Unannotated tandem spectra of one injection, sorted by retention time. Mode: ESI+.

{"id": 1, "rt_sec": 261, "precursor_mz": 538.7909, "mz_values": [70.0599, 72.0744, 84.0400, 84.0752, 86.0916, 87.0956, 103.0505, 110.0675, 115.0836, 116.0675, 118.0818, 120.0786, 121.0820, 129.0988, 132.1001, 136.0738, 157.1285, 159.0878, 166.0889, 169.0940, 169.1326, 183.1512, 213.0941, 215.1379, 216.1422, 228.1318, 244.1661, 247.1431, 258.1483, 314.1467, 331.1724, 355.1691, 414.2156, 431.2403, 442.2102, 458.2484], "intensity_values": [19, 5, 9, 12, 39, 9, 8, 20, 6, 17, 5, 67, 5, 14, 12, 12, 5, 7, 5, 6, 5, 7, 5, 100, 13, 8, 5, 6, 5, 11, 10, 5, 5, 8, 12, 5]}

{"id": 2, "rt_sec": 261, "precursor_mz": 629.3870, "mz_values": [70.0609, 72.0759, 84.0377, 84.0746, 86.0908, 116.0666, 120.0784, 129.0985, 132.1040, 136.0706, 143.1155, 157.1315, 159.0889, 171.1118, 183.1473, 185.1274, 187.1069, 187.1459, 197.0912, 201.1220, 213.0869, 215.1022, 215.1386, 228.1353, 229.1175, 231.1747, 257.1495, 286.1382, 310.1752, 314.1743, 328.1882, 329.1876, 356.1851, 371.2245, 385.2091, 399.2229], "intensity_values": [9, 13, 10, 13, 46, 34, 23, 21, 9, 13, 7, 28, 21, 12, 11, 27, 17, 8, 8, 8, 8, 30, 7, 7, 8, 8, 10, 8, 8, 9, 100, 19, 8, 8, 10, 29]}

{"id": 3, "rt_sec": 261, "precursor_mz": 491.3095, "mz_values": [70.0601, 84.0397, 86.0917, 90.0500, 102.0513, 112.0834, 120.0776, 127.0824, 129.0989, 155.0803, 157.1060, 183.1484, 187.0728, 203.1387, 211.1443, 215.1384, 225.1712, 226.1742, 242.1985, 253.1666, 254.1613, 256.1274, 270.1931, 284.1248, 285.1277, 338.2566, 355.2840, 366.2521, 367.2551, 382.2936, 383.2777, 384.2812, 451.3410, 468.3664, 469.3707, 479.3330], "intensity_values": [19, 20, 100, 6, 26, 12, 9, 11, 7, 23, 14, 17, 5, 19, 14, 12, 56, 7, 15, 33, 5, 16, 17, 27, 6, 8, 32, 25, 6, 7, 42, 10, 11, 63, 18, 9]}

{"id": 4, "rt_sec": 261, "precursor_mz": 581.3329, "mz_values": [70.0590, 72.0765, 84.0396, 84.0762, 86.0916, 101.0671, 102.0515, 118.0828, 120.0770, 129.0987, 132.0982, 159.0891, 184.1031, 186.1230, 187.1405, 199.1785, 200.1002, 201.1217, 208.1095, 209.0931, 212.1035, 215.1388, 226.1205, 227.1771, 233.1506, 243.1405, 286.1752, 297.1600, 299.2039, 325.1760, 369.1557, 386.1787, 398.2789, 515.2227, 547.7869, 548.2764], "intensity_values": [12, 13, 12, 31, 78, 15, 16, 11, 19, 100, 14, 10, 9, 38, 18, 10, 14, 10, 9, 9, 23, 12, 36, 10, 24, 11, 14, 10, 13, 10, 9, 28, 17, 30, 11, 14]}

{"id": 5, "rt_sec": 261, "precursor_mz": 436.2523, "mz_values": [70.0593, 74.0538, 84.0381, 84.0754, 86.0919, 88.0345, 102.0510, 112.0827, 113.0695, 120.0787, 129.0991, 130.1048, 143.1129, 159.0902, 167.1186, 184.1066, 186.1228, 187.1409, 201.1230, 209.0923, 212.1017, 215.1419, 226.1219, 243.1587, 254.1181, 267.1771, 271.1528, 285.1930, 297.1678, 314.1955, 315.1973, 356.2314, 369.1535, 386.1768, 387.1858, 398.2762], "intensity_values": [9, 7, 29, 47, 45, 7, 27, 15, 8, 11, 100, 13, 7, 8, 9, 8, 31, 9, 9, 28, 9, 9, 24, 20, 7, 8, 31, 8, 8, 18, 7, 13, 18, 49, 15, 9]}

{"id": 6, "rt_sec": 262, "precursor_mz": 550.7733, "mz_values": [70.0604, 72.0755, 84.0399, 84.0762, 86.0911, 101.0677, 102.0525, 110.0677, 120.0773, 121.0821, 129.0994, 132.0980, 136.0747, 143.1156, 159.0860, 184.1093, 189.1226, 191.1155, 201.1236, 212.1003, 229.1188, 229.1541, 230.1563, 235.1045, 243.1097, 253.0923, 296.1732, 297.1575, 300.1541, 314.1832, 324.1646, 325.1788, 342.1715, 349.1253, 367.1378, 486.2076], "intensity_values": [21, 24, 15, 8, 100, 9, 13, 49, 32, 9, 19, 32, 13, 26, 12, 8, 30, 7, 9, 20, 10, 28, 20, 8, 18, 27, 8, 11, 10, 9, 7, 10, 9, 10, 19, 10]}

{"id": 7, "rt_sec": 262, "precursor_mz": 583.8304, "mz_values": [70.0598, 84.0391, 84.0757, 86.0918, 102.0516, 120.0778, 129.0994, 130.1045, 132.0988, 136.0725, 155.0800, 183.1481, 184.1090, 186.1240, 187.1011, 187.1412, 201.1206, 209.0874, 212.1021, 214.1200, 215.1375, 226.1197, 226.1557, 229.1584, 233.1476, 243.1690, 258.1459, 286.1753, 314.1459, 314.2025, 325.1928, 369.1532, 386.1773, 515.2206, 516.2231, 548.2756], "intensity_values": [41, 20, 40, 59, 27, 34, 100, 10, 17, 17, 13, 14, 12, 37, 12, 16, 16, 15, 28, 12, 19, 36, 11, 10, 14, 11, 10, 39, 13, 12, 12, 12, 27, 30, 10, 10]}

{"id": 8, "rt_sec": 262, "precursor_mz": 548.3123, "mz_values": [70.0596, 72.0748, 84.0766, 86.0917, 101.0661, 102.0499, 110.0656, 120.0783, 129.0991, 130.0621, 132.0996, 136.0738, 143.1148, 159.0900, 170.0561, 183.1456, 189.1220, 191.1166, 192.1200, 197.1276, 201.1224, 212.1020, 216.1004, 219.1126, 220.1139, 225.1031, 229.1539, 230.1567, 243.1080, 253.0942, 288.1341, 297.1569, 316.1283, 328.2217, 342.1808, 367.1367], "intensity_values": [12, 5, 6, 22, 3, 4, 11, 25, 5, 7, 7, 3, 6, 7, 3, 4, 4, 37, 6, 3, 4, 7, 3, 29, 4, 4, 100, 12, 4, 9, 6, 6, 4, 3, 5, 3]}

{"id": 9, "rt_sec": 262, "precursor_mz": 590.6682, "mz_values": [70.0607, 72.0767, 84.0760, 86.0922, 87.0995, 102.0508, 104.0486, 112.0818, 120.0785, 129.0993, 130.0831, 136.0722, 155.0802, 159.0906, 173.1242, 197.0900, 201.1230, 209.0926, 214.1198, 215.1371, 217.0888, 217.1351, 218.0948, 226.1169, 229.1220, 229.1536, 310.1862, 369.1490, 385.2207, 386.1784, 449.2524, 487.2300, 515.2208, 545.3429, 548.2819, 556.7891], "intensity_values": [22, 25, 41, 100, 10, 23, 16, 15, 39, 60, 14, 33, 12, 13, 15, 11, 18, 13, 42, 18, 11, 20, 11, 50, 13, 27, 18, 16, 10, 27, 11, 20, 30, 25, 12, 11]}

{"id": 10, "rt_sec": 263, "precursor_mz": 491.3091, "mz_values": [70.0601, 84.0391, 86.0917, 102.0511, 112.0839, 120.0774, 127.0843, 155.0781, 157.1060, 183.1468, 197.1261, 199.1797, 203.1377, 211.1442, 215.1371, 225.1713, 226.1745, 242.1968, 253.1666, 256.1301, 270.1927, 284.1246, 338.2520, 355.2818, 356.2882, 365.2733, 366.2493, 367.2557, 382.2937, 383.2779, 384.2805, 451.3399, 468.3661, 469.3696, 479.3334, 480.3387], "intensity_values": [34, 19, 100, 28, 14, 12, 8, 28, 18, 12, 9, 7, 18, 14, 12, 69, 11, 18, 41, 16, 15, 39, 11, 35, 7, 8, 34, 11, 11, 43, 9, 14, 69, 24, 14, 9]}

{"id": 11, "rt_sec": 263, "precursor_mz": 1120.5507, "mz_values": [213.0867, 223.1066, 251.1016, 270.1086, 287.1354, 370.1748, 380.1467, 381.1481, 398.1682, 399.1715, 469.2400, 480.2104, 493.2297, 494.2310, 497.2365, 498.2381, 511.2490, 590.2833, 610.3209, 611.3087, 612.3115, 628.3314, 629.3334, 630.3353, 640.2963, 705.3091, 741.4141, 742.4160, 762.3300, 870.4612, 890.3876, 891.3904, 892.3881, 989.4556, 990.4564, 1120.5497], "intensity_values": [3, 6, 12, 3, 6, 4, 32, 6, 28, 5, 4, 3, 9, 3, 25, 6, 3, 3, 9, 7, 3, 100, 32, 6, 2, 2, 14, 6, 4, 3, 14, 7, 2, 13, 7, 26]}

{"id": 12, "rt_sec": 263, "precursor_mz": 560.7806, "mz_values": [70.0598, 72.0758, 84.0396, 86.0919, 101.0676, 102.0517, 120.0763, 132.0992, 136.0730, 159.0898, 178.0841, 183.1105, 185.0918, 186.0854, 213.0867, 215.1386, 223.1072, 224.1105, 231.1700, 240.1336, 251.1022, 252.1080, 269.1245, 270.1086, 287.1355, 288.1381, 293.1125, 301.1162, 370.1713, 380.1469, 381.1501, 398.1670, 399.1694, 469.2401, 493.2336, 497.2375], "intensity_values": [9, 10, 8, 16, 5, 3, 4, 10, 16, 3, 5, 3, 5, 6, 17, 8, 100, 11, 7, 4, 41, 6, 8, 17, 22, 3, 4, 5, 12, 30, 8, 28, 6, 3, 5, 5]}

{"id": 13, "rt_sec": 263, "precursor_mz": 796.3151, "mz_values": [84.0398, 86.0915, 102.0501, 120.0771, 130.0606, 132.0788, 157.0591, 159.0872, 160.0902, 166.0843, 187.0698, 188.0702, 201.0867, 231.0965, 241.0818, 259.0921, 270.1247, 288.1289, 289.1352, 298.1164, 316.1153, 317.1233, 328.1272, 330.1303, 335.1385, 336.1446, 352.1649, 353.1703, 358.1245, 417.1603, 427.1516, 445.1593, 446.1595, 457.1728, 603.2411, 631.2383], "intensity_values": [6, 7, 24, 7, 8, 7, 8, 67, 8, 20, 85, 11, 9, 11, 15, 46, 14, 18, 8, 17, 100, 9, 8, 9, 63, 14, 41, 9, 6, 15, 10, 62, 11, 11, 12, 13]}

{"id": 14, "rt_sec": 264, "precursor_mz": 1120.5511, "mz_values": [213.0870, 223.1070, 251.1032, 270.1103, 285.1548, 287.1353, 370.1734, 380.1470, 381.1505, 398.1677, 399.1723, 465.2361, 469.2407, 480.2132, 493.2300, 494.2320, 497.2359, 498.2391, 511.2525, 610.3192, 611.3062, 628.3299, 629.3348, 630.3361, 705.3062, 741.4159, 742.4172, 762.3315, 779.3604, 870.4590, 890.3893, 891.3914, 989.4581, 990.4606, 991.4570, 1120.5502], "intensity_values": [2, 9, 13, 3, 3, 8, 4, 36, 8, 37, 6, 2, 5, 4, 9, 2, 30, 7, 3, 8, 8, 100, 30, 6, 2, 14, 4, 4, 2, 3, 13, 6, 16, 5, 2, 23]}

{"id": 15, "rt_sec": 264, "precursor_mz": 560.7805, "mz_values": [70.0602, 72.0752, 84.0392, 86.0917, 101.0659, 102.0519, 120.0769, 132.0996, 136.0727, 157.1296, 159.0881, 178.0848, 183.1122, 185.0922, 185.1263, 186.0867, 213.0853, 215.1381, 223.1069, 224.1098, 231.1689, 251.1019, 252.1056, 269.1237, 270.1078, 287.1348, 288.1382, 293.1129, 301.1144, 370.1725, 380.1475, 381.1499, 398.1663, 399.1693, 469.2484, 493.2295], "intensity_values": [9, 8, 6, 21, 6, 5, 7, 14, 20, 7, 5, 9, 5, 7, 5, 5, 18, 7, 100, 12, 6, 40, 7, 6, 16, 29, 4, 5, 5, 15, 34, 6, 29, 5, 5, 5]}

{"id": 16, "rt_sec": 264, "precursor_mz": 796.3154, "mz_values": [70.0594, 74.0531, 86.0916, 102.0519, 120.0778, 129.1001, 130.0630, 159.0876, 166.0841, 173.1279, 187.0707, 216.0950, 226.1195, 229.1520, 231.0984, 241.0799, 244.0958, 259.0932, 260.1395, 263.1358, 270.1242, 288.1297, 298.1150, 316.1147, 317.1161, 335.1389, 336.1451, 352.1663, 417.1622, 445.1570, 446.1643, 457.1783, 529.2939, 586.2112, 603.2438, 631.2329], "intensity_values": [11, 7, 22, 19, 22, 7, 11, 63, 16, 7, 35, 7, 10, 12, 9, 17, 9, 39, 7, 10, 12, 21, 20, 100, 13, 49, 8, 37, 13, 55, 13, 7, 8, 8, 8, 11]}

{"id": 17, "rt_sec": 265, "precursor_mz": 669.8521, "mz_values": [70.0605, 84.0766, 86.0919, 102.0512, 103.0499, 110.0680, 120.0773, 121.0819, 129.0989, 136.0721, 159.0905, 166.0842, 173.1258, 186.1248, 197.1275, 197.1670, 199.1061, 201.1231, 215.1388, 227.0679, 227.1013, 228.1103, 230.1141, 242.1519, 244.0957, 249.1228, 313.1539, 327.2781, 345.1380, 355.2719, 357.1784, 400.7336, 446.1871, 457.2615, 458.2144, 539.2499], "intensity_values": [10, 14, 22, 4, 8, 5, 100, 8, 13, 6, 4, 21, 3, 4, 4, 8, 18, 4, 5, 4, 32, 4, 4, 6, 6, 4, 17, 4, 7, 5, 4, 4, 4, 3, 5, 3]}

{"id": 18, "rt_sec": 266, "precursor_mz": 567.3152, "mz_values": [70.0606, 84.0765, 86.0916, 87.0496, 87.0981, 120.0766, 126.0513, 127.0842, 129.0986, 136.0729, 143.1140, 154.0469, 155.0789, 159.0880, 165.0535, 171.0724, 171.1098, 182.0796, 183.0829, 183.1477, 189.0853, 193.0975, 217.0812, 217.1385, 229.1513, 239.1036, 240.1724, 268.1630, 274.1051, 312.1210, 339.2393, 371.1542, 396.2597, 453.2839, 456.2497, 484.2356], "intensity_values": [14, 28, 51, 7, 9, 10, 18, 15, 45, 78, 11, 11, 38, 10, 48, 14, 9, 100, 17, 20, 73, 33, 34, 13, 8, 38, 15, 21, 12, 16, 14, 7, 15, 14, 9, 10]}

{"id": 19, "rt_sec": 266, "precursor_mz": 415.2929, "mz_values": [70.0581, 84.0724, 86.0917, 110.0649, 120.0781, 129.0999, 130.0620, 141.1003, 143.1154, 155.1119, 159.0920, 160.0933, 166.0814, 171.1111, 173.1255, 186.1271, 201.1205, 211.1807, 228.1337, 238.1945, 245.1871, 284.1945], "intensity_values": [6, 7, 100, 8, 13, 35, 5, 7, 79, 6, 5, 6, 6, 31, 10, 8, 5, 6, 11, 5, 26, 8]}

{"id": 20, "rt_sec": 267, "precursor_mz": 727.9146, "mz_values": [70.0584, 84.0766, 86.0921, 87.0948, 110.0660, 120.0781, 129.0987, 136.0722, 155.0819, 159.0888, 189.1224, 199.1801, 200.1393, 201.1219, 215.1368, 227.1729, 228.1328, 229.1183, 229.1497, 230.1153, 242.1871, 243.1378, 243.1725, 314.2063, 316.1480, 342.2055, 343.2029, 352.1615, 370.1716, 439.1979, 455.2858, 496.2130, 553.2372, 577.3168, 656.3427, 684.3243], "intensity_values": [7, 8, 100, 5, 5, 19, 23, 18, 6, 6, 20, 5, 5, 13, 7, 5, 7, 37, 10, 5, 13, 5, 5, 6, 5, 29, 7, 6, 8, 6, 9, 5, 9, 5, 9, 5]}

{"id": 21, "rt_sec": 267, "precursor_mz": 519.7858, "mz_values": [70.0611, 84.0396, 84.0771, 86.0915, 102.0510, 110.0673, 120.0775, 129.0988, 132.1014, 136.0755, 143.1132, 155.0807, 159.0782, 166.0576, 166.0849, 197.1276, 201.1262, 207.1226, 215.1380, 216.1390, 235.1197, 236.1225, 243.1338, 249.1225, 268.1629, 273.1330, 301.1297, 355.2877, 370.1898, 398.1836, 399.2597, 431.2444, 449.2507, 459.2361, 477.2461, 478.2550], "intensity_values": [18, 10, 15, 100, 9, 33, 40, 18, 18, 17, 7, 10, 10, 21, 7, 16, 8, 50, 63, 11, 86, 15, 9, 11, 8, 11, 9, 7, 7, 16, 10, 9, 7, 20, 14, 8]}

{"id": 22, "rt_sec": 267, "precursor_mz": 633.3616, "mz_values": [70.0597, 72.0753, 84.0750, 86.0921, 102.0505, 110.0650, 120.0773, 129.0980, 132.0975, 136.0734, 143.1145, 157.0966, 166.0858, 171.1108, 173.1264, 183.1160, 185.0887, 186.1215, 187.1057, 187.1445, 199.1797, 200.1391, 201.1213, 215.1396, 217.1316, 219.1313, 227.1740, 229.1154, 243.1468, 245.1302, 258.1467, 300.1700, 316.1867, 317.1914, 341.2212, 463.2625], "intensity_values": [24, 10, 20, 93, 11, 15, 77, 40, 10, 12, 26, 23, 10, 24, 23, 10, 20, 11, 11, 12, 20, 29, 27, 24, 10, 26, 15, 10, 10, 13, 11, 12, 100, 25, 12, 22]}

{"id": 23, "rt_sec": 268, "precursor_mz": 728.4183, "mz_values": [70.0604, 72.0756, 84.0777, 86.0917, 87.0931, 102.0504, 120.0777, 129.0996, 136.0742, 141.0987, 159.0896, 183.1126, 199.1798, 201.1224, 203.0652, 215.1387, 227.1721, 229.1187, 229.1544, 230.1544, 237.1331, 240.1352, 270.1459, 274.1053, 288.1557, 300.1916, 316.1528, 317.1563, 342.2024, 343.2058, 369.1740, 387.1902, 401.2368, 429.2351, 472.2797, 500.2712], "intensity_values": [13, 11, 11, 100, 11, 8, 14, 31, 14, 8, 10, 7, 13, 15, 18, 15, 8, 16, 94, 9, 9, 7, 9, 12, 15, 13, 76, 15, 20, 8, 9, 13, 9, 23, 8, 14]}

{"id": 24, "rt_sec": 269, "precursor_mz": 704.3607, "mz_values": [70.0605, 86.0922, 110.0669, 120.0776, 129.0645, 136.0747, 157.0946, 159.0882, 167.0799, 173.1276, 185.0908, 201.1219, 231.1719, 237.1354, 244.0918, 270.1824, 280.1663, 288.0821, 298.1762, 302.1089, 308.1736, 314.1508, 359.1219, 377.6814, 407.2438, 413.2152, 415.2552, 416.2633, 427.2214, 430.1574, 486.7484, 500.7451, 584.2811, 592.7857, 642.3728, 683.3247], "intensity_values": [17, 100, 10, 70, 12, 13, 25, 15, 35, 17, 46, 22, 48, 16, 15, 15, 17, 16, 17, 11, 18, 20, 25, 16, 22, 14, 42, 10, 11, 14, 10, 10, 11, 12, 12, 14]}

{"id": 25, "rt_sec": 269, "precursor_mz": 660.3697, "mz_values": [70.0590, 84.0394, 84.0761, 86.0914, 101.0660, 120.0763, 129.0989, 132.0982, 136.0729, 143.1151, 157.0974, 167.0831, 169.0945, 171.1113, 173.1274, 185.0926, 188.1386, 201.1228, 215.1385, 219.1464, 229.1177, 242.1828, 243.1372, 245.1264, 248.1382, 249.1585, 270.1802, 280.1681, 282.1819, 285.1541, 298.1781, 299.1719, 342.1993, 362.2078, 415.2551, 533.2925], "intensity_values": [18, 20, 16, 67, 64, 45, 35, 11, 26, 29, 12, 19, 25, 37, 12, 32, 16, 99, 96, 13, 90, 14, 11, 11, 13, 15, 12, 20, 18, 13, 27, 100, 23, 17, 56, 14]}

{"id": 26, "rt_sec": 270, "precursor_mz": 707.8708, "mz_values": [70.0598, 72.0759, 86.0919, 87.0957, 118.0830, 120.0777, 129.0641, 129.0992, 157.0942, 167.0797, 173.1273, 185.0914, 201.1225, 231.1700, 237.1341, 244.0935, 252.1716, 280.1668, 288.0832, 298.1771, 308.1741, 314.1512, 332.1610, 341.1168, 359.1211, 377.6799, 407.2412, 413.2158, 415.2555, 416.2593, 427.2137, 430.1553, 500.7497, 562.3251, 614.3795, 683.3140], "intensity_values": [37, 12, 100, 14, 10, 54, 9, 9, 27, 36, 15, 49, 16, 35, 14, 17, 9, 20, 9, 14, 19, 15, 9, 9, 25, 13, 12, 8, 40, 13, 12, 15, 9, 8, 16, 9]}

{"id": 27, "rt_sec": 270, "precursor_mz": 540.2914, "mz_values": [70.0601, 86.0912, 102.0501, 110.0666, 112.0855, 120.0776, 128.1051, 129.0992, 132.0993, 136.0748, 143.1128, 159.0924, 166.0854, 173.1273, 174.1308, 183.1121, 183.1486, 197.1276, 200.1367, 201.1219, 202.1265, 215.1373, 229.1188, 229.1541, 243.1100, 243.1351, 249.1235, 255.1086, 263.1386, 270.1451, 277.1185, 295.1048, 368.1930, 455.2272, 472.2523, 538.3272], "intensity_values": [7, 37, 4, 4, 3, 15, 6, 5, 3, 5, 3, 3, 9, 100, 12, 3, 3, 3, 3, 20, 3, 4, 3, 18, 4, 2, 3, 7, 6, 4, 4, 3, 6, 3, 6, 2]}

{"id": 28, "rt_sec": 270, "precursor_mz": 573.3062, "mz_values": [70.0594, 72.0745, 84.0392, 84.0756, 86.0922, 102.0512, 110.0662, 120.0777, 129.0997, 136.0707, 141.0996, 143.1154, 155.0775, 156.1005, 166.0857, 169.0963, 171.1096, 183.1125, 187.1073, 201.1214, 202.1276, 212.1031, 213.1057, 226.1200, 228.1301, 229.1177, 240.1293, 244.0917, 268.1662, 294.1801, 297.1965, 325.1862, 357.1809, 407.2723, 460.2081, 542.2724], "intensity_values": [14, 9, 6, 27, 33, 6, 6, 32, 64, 9, 32, 14, 9, 9, 12, 46, 7, 9, 9, 100, 8, 8, 9, 6, 7, 7, 8, 11, 8, 9, 7, 6, 7, 6, 12, 6]}

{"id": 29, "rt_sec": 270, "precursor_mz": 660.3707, "mz_values": [70.0595, 84.0402, 84.0756, 86.0925, 101.0664, 120.0771, 129.0995, 136.0726, 141.1003, 157.0954, 167.0810, 169.0967, 171.1097, 173.1259, 185.0899, 201.1212, 215.1379, 216.1406, 219.1493, 229.1165, 231.1706, 271.1802, 280.1667, 282.1803, 286.1767, 298.1738, 299.1722, 300.1725, 316.1875, 332.1622, 342.2055, 414.2335, 415.2547, 416.2598, 533.2952, 582.3314], "intensity_values": [17, 10, 11, 56, 49, 33, 30, 25, 14, 12, 18, 30, 17, 14, 40, 100, 55, 11, 13, 74, 15, 9, 32, 10, 9, 23, 40, 12, 12, 12, 14, 12, 56, 13, 23, 13]}

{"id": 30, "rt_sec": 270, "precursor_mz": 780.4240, "mz_values": [70.0591, 86.0919, 110.0663, 120.0766, 129.1003, 157.1312, 159.0889, 178.0977, 184.1079, 212.1034, 213.0849, 226.1200, 226.1566, 227.1044, 229.1159, 229.1510, 246.1444, 297.1562, 306.1588, 325.1515, 326.1678, 334.1479, 335.1561, 342.1328, 343.1983, 344.2021, 438.2377, 439.2452, 455.2125, 456.2879, 470.2106, 474.2712, 553.2944, 623.2815, 683.3258, 685.3519], "intensity_values": [13, 28, 12, 26, 22, 11, 11, 6, 10, 24, 9, 7, 15, 17, 11, 7, 22, 59, 7, 35, 13, 18, 8, 32, 100, 20, 10, 8, 8, 13, 7, 7, 7, 6, 6, 7]}

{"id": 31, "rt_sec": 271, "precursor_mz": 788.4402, "mz_values": [86.0904, 102.0514, 120.0775, 136.0720, 145.0929, 173.0899, 197.1256, 199.1800, 201.0875, 215.1378, 227.1730, 243.1329, 244.1355, 274.1372, 284.1255, 286.1779, 302.1354, 303.1391, 314.1703, 356.2158, 370.2041, 374.2274, 387.2247, 397.2145, 415.2207, 416.2211, 417.2311, 431.1831, 483.2843, 500.3064, 510.2948, 528.3054, 529.3067, 544.2624, 657.3513, 788.4413], "intensity_values": [9, 4, 3, 4, 10, 30, 5, 6, 7, 15, 7, 36, 6, 3, 3, 3, 100, 14, 7, 8, 4, 4, 9, 6, 42, 12, 3, 4, 4, 5, 3, 11, 5, 7, 3, 3]}

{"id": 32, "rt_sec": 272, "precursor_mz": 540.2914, "mz_values": [70.0607, 86.0922, 101.0669, 110.0681, 120.0776, 129.1002, 130.0616, 132.0756, 132.0977, 136.0722, 159.0896, 160.0915, 171.1103, 173.1271, 174.1292, 181.0587, 187.0865, 198.0868, 201.1225, 226.0825, 229.1193, 229.1545, 243.1085, 263.1384, 278.1505, 295.1025, 301.1541, 311.1744, 312.1324, 315.1692, 330.1423, 332.1954, 385.1469, 512.2378, 530.2564, 531.2745], "intensity_values": [30, 43, 7, 8, 24, 19, 17, 10, 7, 32, 100, 7, 7, 65, 7, 9, 13, 7, 23, 7, 7, 92, 15, 7, 7, 8, 12, 6, 11, 7, 14, 6, 10, 9, 9, 9]}

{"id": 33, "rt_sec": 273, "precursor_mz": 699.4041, "mz_values": [70.0579, 84.0754, 86.0916, 120.0764, 129.0990, 132.1010, 136.0717, 143.1154, 155.0778, 171.1100, 201.1230, 202.0813, 202.1236, 212.1014, 228.1305, 229.1163, 230.1198, 242.1464, 242.1855, 245.1842, 269.1209, 286.1404, 296.1972, 300.1555, 314.2116, 342.2018, 343.2069, 354.1725, 370.1734, 371.1937, 372.1880, 439.1877, 455.2862, 484.2716, 553.2339, 571.2491], "intensity_values": [9, 10, 100, 15, 38, 9, 8, 8, 6, 6, 33, 6, 7, 12, 11, 52, 11, 6, 12, 15, 9, 7, 7, 19, 7, 59, 17, 8, 6, 22, 6, 6, 12, 6, 6, 10]}

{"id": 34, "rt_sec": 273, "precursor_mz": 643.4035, "mz_values": [70.0592, 84.0761, 86.0923, 87.0946, 110.0679, 120.0769, 129.0992, 130.0457, 136.0716, 141.0630, 155.1127, 159.0894, 171.1094, 173.1275, 174.1288, 187.1439, 197.1305, 199.1087, 201.1218, 215.1364, 216.1406, 228.1341, 229.1535, 230.1584, 257.1524, 261.1578, 269.1797, 270.1830, 305.1509, 310.2112, 314.2084, 315.2157, 330.2028, 331.2034, 397.2450, 415.2547], "intensity_values": [19, 5, 47, 6, 9, 9, 15, 5, 5, 5, 4, 8, 7, 50, 6, 10, 5, 5, 67, 25, 8, 6, 100, 19, 5, 4, 5, 6, 4, 5, 25, 12, 21, 4, 12, 17]}

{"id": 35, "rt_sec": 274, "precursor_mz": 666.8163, "mz_values": [72.0763, 86.0914, 101.0670, 102.0502, 104.0493, 110.0670, 120.0765, 129.0989, 132.0752, 136.0715, 142.1193, 143.1159, 187.1426, 201.1213, 215.1378, 226.0802, 233.0952, 243.1072, 251.1038, 253.0913, 255.1447, 256.1400, 286.1412, 312.1292, 329.1792, 348.2010, 349.1292, 367.1390, 465.2832, 486.2117, 514.2075, 566.3267, 571.2234, 572.2402, 656.3137, 657.3187], "intensity_values": [11, 62, 19, 11, 45, 61, 32, 22, 12, 15, 11, 18, 100, 14, 32, 11, 20, 24, 40, 30, 73, 10, 18, 11, 16, 15, 11, 30, 35, 13, 12, 15, 46, 12, 16, 14]}

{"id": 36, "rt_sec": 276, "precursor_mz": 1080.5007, "mz_values": [72.0751, 86.0907, 136.0730, 184.1091, 212.1010, 242.1512, 273.1346, 297.1604, 297.1935, 299.1702, 301.1289, 317.1829, 325.1532, 325.1869, 326.1612, 326.1888, 342.2134, 344.1837, 410.2412, 438.2352, 439.2501, 453.2466, 454.2478, 464.1924, 507.2595, 524.2889, 525.2790, 623.3528, 624.3354, 625.3398, 641.3612, 642.3656, 649.3356, 754.4449, 762.4151, 763.4132], "intensity_values": [7, 11, 11, 9, 29, 7, 9, 9, 17, 7, 18, 11, 37, 54, 7, 10, 13, 9, 11, 39, 12, 45, 12, 12, 10, 20, 8, 7, 16, 9, 100, 55, 8, 11, 37, 14]}

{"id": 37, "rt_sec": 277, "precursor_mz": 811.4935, "mz_values": [70.0595, 86.0910, 136.0717, 199.1804, 200.1401, 215.1374, 216.0975, 226.0811, 227.1748, 228.1339, 229.1540, 230.1577, 243.1338, 244.0923, 267.2462, 329.1827, 339.1662, 341.2173, 342.2393, 356.2194, 357.1774, 357.2191, 358.1799, 424.2786, 425.2370, 442.2692, 453.2352, 454.3031, 470.2626, 471.2615, 538.3256, 555.3530, 556.3536, 566.3226, 583.3459, 584.3486], "intensity_values": [8, 33, 8, 43, 15, 9, 9, 11, 59, 12, 100, 13, 18, 35, 10, 9, 11, 11, 14, 39, 75, 10, 13, 10, 18, 22, 11, 8, 71, 20, 12, 19, 11, 9, 44, 11]}

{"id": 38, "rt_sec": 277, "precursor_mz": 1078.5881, "mz_values": [86.0900, 120.0776, 136.0723, 184.1051, 212.1025, 213.1020, 297.1575, 297.1917, 299.1714, 317.1823, 325.1522, 325.1874, 326.1499, 326.1952, 342.2147, 410.2377, 425.2543, 430.2693, 436.2207, 438.2386, 439.2469, 453.2451, 454.2478, 524.2854, 525.2864, 623.3563, 624.3379, 641.3622, 642.3668, 643.3605, 649.3378, 650.3223, 754.4362, 762.4124, 763.4181, 961.5007], "intensity_values": [13, 10, 7, 7, 43, 12, 41, 39, 9, 9, 59, 63, 10, 14, 8, 13, 11, 9, 17, 61, 9, 69, 14, 37, 7, 8, 16, 100, 41, 10, 11, 7, 11, 37, 14, 9]}

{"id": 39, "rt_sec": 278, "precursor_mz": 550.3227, "mz_values": [70.0595, 86.0922, 101.0661, 120.0796, 132.0737, 142.1214, 143.1160, 169.1319, 171.1111, 173.1274, 187.1427, 188.1443, 197.1289, 198.0852, 199.1077, 201.1210, 209.0528, 215.1378, 226.0813, 228.1324, 229.1548, 230.1570, 243.1091, 295.1048, 296.0891, 311.1697, 312.1309, 313.1198, 329.1810, 330.1422, 330.2038, 408.1874, 425.2132, 457.2368, 526.2563, 544.2750], "intensity_values": [29, 26, 9, 7, 10, 5, 4, 4, 3, 4, 53, 6, 3, 6, 4, 5, 5, 19, 10, 5, 100, 17, 23, 8, 4, 4, 21, 6, 13, 11, 5, 4, 8, 5, 4, 5]}

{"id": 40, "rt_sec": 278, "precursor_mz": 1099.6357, "mz_values": [187.1433, 229.1550, 243.1089, 312.1330, 329.1803, 425.2126, 443.2276, 457.2415, 509.2429, 525.3055, 526.2616, 544.2721, 545.2792, 556.3105, 621.3364, 622.3156, 639.3482, 640.3433, 657.3564, 658.3596, 722.3860, 723.3688, 740.3973, 741.4009, 752.4273, 753.4238, 770.4415, 771.4421, 835.4636, 836.4546, 853.4778, 854.4753, 855.4717, 871.4850, 872.4949, 1099.6362], "intensity_values": [12, 20, 31, 12, 21, 22, 20, 31, 12, 11, 33, 58, 16, 30, 17, 17, 69, 32, 69, 21, 12, 15, 24, 12, 28, 17, 39, 17, 20, 16, 80, 47, 12, 100, 41, 20]}

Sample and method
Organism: Homo sapiens
Acquired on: maXis
Study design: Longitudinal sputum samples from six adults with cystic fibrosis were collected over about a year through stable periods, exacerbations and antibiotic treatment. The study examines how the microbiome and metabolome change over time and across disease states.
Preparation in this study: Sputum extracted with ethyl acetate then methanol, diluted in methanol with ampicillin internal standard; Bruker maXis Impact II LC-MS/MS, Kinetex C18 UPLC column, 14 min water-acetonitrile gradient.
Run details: method: Bruker maXis Impact II, C18 reversed-phase LC-MS/MS; extract: ethyl acetate and methanol; material: sputum; clinical group: cystic fibrosis
Study: Longitudinal CF Sputum Samples
Tags: Cystic Fibrosis
